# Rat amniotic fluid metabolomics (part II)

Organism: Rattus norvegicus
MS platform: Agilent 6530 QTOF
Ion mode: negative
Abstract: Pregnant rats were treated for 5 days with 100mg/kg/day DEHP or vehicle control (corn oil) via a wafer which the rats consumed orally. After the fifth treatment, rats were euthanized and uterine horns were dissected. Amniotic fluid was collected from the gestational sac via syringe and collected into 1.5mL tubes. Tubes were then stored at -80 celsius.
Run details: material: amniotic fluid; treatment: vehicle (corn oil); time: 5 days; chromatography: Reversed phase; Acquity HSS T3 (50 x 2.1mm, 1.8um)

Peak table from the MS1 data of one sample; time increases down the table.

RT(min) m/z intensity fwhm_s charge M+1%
16.14 233.863 1.2e3 21 - -
16.15 269.841 1.0e3 47 - -
16.16 257.819 1.6e3 22 - -
16.16 201.891 9.3e2 5 - -
16.16 290.197 2.0e3 6 - -
16.16 280.167 1.8e3 7 - -
16.16 201.889 1.3e3 36 - -
16.16 203.887 9.4e2 7 - -
16.17 265.851 1.8e3 29 - -
16.17 146.937 1.0e3 4 - -
16.18 267.848 1.4e3 80 - -
16.18 297.186 1.1e3 7 - -
16.19 215.869 1.7e3 143 - -
16.19 255.822 1.7e3 127 - -
16.20 221.843 1.5e3 54 - -
16.22 265.851 1.6e3 74 - -
16.22 267.160 1.5e3 8 - -
16.22 207.934 1.1e3 6 - -
16.24 207.930 1.2e3 5 - -
16.26 372.898 1.3e3 8 - -
16.26 230.954 1.1e3 8 - -
16.27 225.063 1.0e3 7 - -
16.33 178.968 1.4e3 5 - -
16.34 178.972 1.4e3 19 - -
16.34 233.864 9.7e2 5 - -
16.35 248.961 2.0e3 122 - -
16.35 134.865 2.0e3 45 - -
16.36 134.891 1.4e3 32 - -
16.36 267.113 1.9e3 5 - -
16.37 267.154 1.3e3 4 - -
16.37 230.956 1.1e3 31 - -
16.37 238.932 9.1e2 10 - -
16.39 309.170 4.4e3 5 1 19
16.40 146.935 1.3e3 17 - -
16.42 129.974 1.0e3 9 - -
16.43 279.867 1.1e3 18 - -
16.46 440.888 9.8e2 46 - -
16.47 146.937 1.2e3 6 - -
16.50 368.889 9.2e2 46 - -
16.51 300.902 1.2e3 45 - -
16.51 225.068 1.2e3 3 - -
16.53 146.936 1.4e3 13 - -
16.54 233.862 1.0e3 10 - -
16.54 192.928 9.1e2 9 - -
16.57 267.115 3.0e3 5 1 25
16.58 229.145 1.2e3 5 - -
16.58 225.064 1.1e3 7 - -
16.58 221.846 1.1e3 8 - -
16.69 257.819 1.5e3 108 - -
16.69 134.891 1.3e3 3 - -
16.70 225.066 1.1e3 7 - -
16.72 269.841 9.6e2 12 - -
16.74 104.954 1.3e3 101 - -
16.76 146.936 1.4e3 19 - -
16.76 239.128 1.2e3 7 - -
16.76 225.064 1.2e3 7 - -
16.76 233.861 9.9e2 4 - -
16.77 233.864 1.0e3 5 - -
16.78 211.917 9.6e2 25 - -
16.81 231.932 9.2e2 26 - -
16.81 225.068 1.6e3 8 - -
16.85 447.216 1.6e3 3 - -
16.87 309.170 1.2e3 4 - -
16.87 279.868 9.4e2 7 - -
16.88 233.862 1.2e3 46 - -
16.91 221.946 3.3e3 453 - -
16.91 225.065 1.6e3 11 2 23
16.94 230.955 1.2e3 24 - -
16.94 269.840 9.1e2 9 - -
16.95 239.126 2.2e3 6 - -
16.95 232.915 2.1e3 131 - -
16.97 180.973 3.6e3 758 - -
16.98 221.844 1.2e3 19 - -
16.99 201.148 1.4e3 27 - -
17.01 178.973 1.1e3 3 - -
17.02 207.934 1.5e3 3 - -
17.03 239.904 1.1e3 54 - -
17.03 280.622 1.0e3 18 - -
17.04 235.924 1.5e3 31 - -
17.06 295.111 1.2e3 7 - -
17.06 178.967 1.1e3 6 - -
17.06 119.944 9.2e2 23 - -
17.08 225.066 1.4e3 14 - -
17.09 215.165 1.2e3 10 - -
17.14 146.938 1.3e3 11 - -
17.15 152.979 1.2e3 50 - -
17.17 347.187 1.6e3 5 - -
17.20 528.295 1.5e3 7 - -
17.20 154.973 1.0e3 5 - -
17.21 255.080 2.5e3 6 1 18
17.21 146.935 1.3e3 9 - -
17.22 187.874 9.3e2 74 - -
17.22 165.894 9.3e2 13 - -
17.26 136.862 9.1e2 41 - -
17.26 201.890 9.7e2 6 - -
17.26 180.899 9.7e2 30 - -
17.30 146.936 1.2e3 6 - -
17.30 256.193 1.1e3 4 - -
17.31 221.844 1.4e3 8 - -
17.31 300.902 1.3e3 59 - -
